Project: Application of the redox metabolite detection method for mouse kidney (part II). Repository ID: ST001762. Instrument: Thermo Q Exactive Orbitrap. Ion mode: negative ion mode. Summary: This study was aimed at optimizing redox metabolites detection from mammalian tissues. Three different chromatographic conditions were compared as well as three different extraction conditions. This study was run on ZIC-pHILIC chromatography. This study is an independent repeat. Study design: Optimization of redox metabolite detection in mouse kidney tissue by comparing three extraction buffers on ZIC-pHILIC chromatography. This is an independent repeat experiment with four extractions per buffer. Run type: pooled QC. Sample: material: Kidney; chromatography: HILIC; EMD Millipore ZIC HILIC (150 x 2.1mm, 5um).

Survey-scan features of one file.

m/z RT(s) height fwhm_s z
395.021 530 1.1e5 7 -
224.083 530 8.3e4 7 -
286.919 530 8.0e4 31 -
229.988 530 7.4e4 8 -
295.032 530 6.5e4 6 -
288.918 530 6.4e4 10 -
321.046 530 5.2e4 10 -
259.007 530 5.0e4 4 -
283.113 530 4.7e4 3 -
362.078 531 1.6e5 8 -
73.029 532 3.8e5 189 -
161.046 532 2.8e5 19 -
192.023 532 2.7e5 24 -
328.077 532 1.7e5 7 -
529.086 532 1.2e5 6 -
72.993 532 1.1e5 10 -
356.976 532 8.7e4 7 -
276.992 532 7.1e4 4 -
238.020 532 7.1e4 7 -
448.123 532 6.5e4 4 -
234.007 532 6.0e4 4 -
362.049 532 5.8e4 3 -
80.965 533 1.9e5 288 -
130.023 533 1.4e5 43 -
235.170 533 1.4e5 10 -
388.169 533 1.0e5 4 -
333.077 533 9.0e4 4 -
282.092 533 7.4e4 4 -
371.024 533 7.0e4 4 -
470.061 534 3.2e5 10 -
87.045 534 3.1e5 30 -
328.117 534 3.0e5 4 -
630.144 534 2.4e5 6 -
130.051 534 2.2e5 12 -
131.035 534 2.1e5 27 -
372.031 534 2.0e5 4 -
249.150 534 1.5e5 4 -
282.252 534 1.1e5 4 -
351.034 536 4.6e4 6 -
437.020 536 1.7e5 7 -
294.179 536 1.6e5 4 -
302.136 536 1.6e5 4 -
386.122 536 1.5e5 4 -
300.085 536 1.3e5 4 -
323.024 536 1.1e5 4 -
387.165 537 3.0e5 15 -
99.009 537 4.2e5 31 -
375.038 537 3.7e5 25 1
112.988 537 3.3e5 6 -
253.002 537 3.3e5 32 -
257.099 537 2.6e5 17 -
339.057 537 2.4e5 15 -
245.114 537 1.9e5 17 -
278.002 537 1.7e5 8 -
297.153 537 1.3e5 4 -
234.992 537 1.2e5 4 -
316.117 537 9.8e4 6 -
96.977 539 3.3e5 7 -
189.004 539 2.5e5 13 -
349.042 539 1.5e5 13 -
249.149 539 1.4e5 4 -
339.200 539 1.4e5 4 -
431.120 539 1.4e5 16 -
689.234 539 1.3e5 4 -
318.112 540 5.2e4 15 -
354.064 540 4.3e4 20 -
78.959 540 3.8e5 9 -
125.006 540 2.2e5 6 -
369.057 540 2.0e5 18 -
241.217 540 1.5e5 4 -
304.061 540 1.3e5 4 -
302.101 540 1.3e5 4 -
254.989 540 1.1e5 3 -
241.072 542 2.5e5 17 -
436.159 542 2.4e5 10 -
544.069 542 2.3e5 15 -
230.020 542 2.3e5 13 -
265.148 542 1.9e5 4 -
366.040 542 1.5e5 9 -
323.025 542 1.4e5 4 -
379.071 542 1.3e5 4 -
404.114 542 1.2e5 4 -
116.007 543 4.0e5 9 -
242.080 543 3.9e5 10 -
368.038 543 2.9e5 15 -
228.081 543 2.8e5 12 -
235.170 543 2.2e5 4 -
506.125 543 1.6e5 9 -
694.129 543 1.3e5 4 -
513.199 543 1.2e5 6 -
383.106 544 4.8e4 13 -
473.066 544 3.9e4 12 -
472.074 545 2.1e5 13 -
237.124 545 1.6e5 6 -
693.123 545 1.5e5 12 -
579.125 545 1.3e5 4 -
596.085 545 1.2e5 4 -
337.996 545 1.1e5 4 -
682.161 546 4.6e4 13 -
126.012 546 3.1e5 19 -
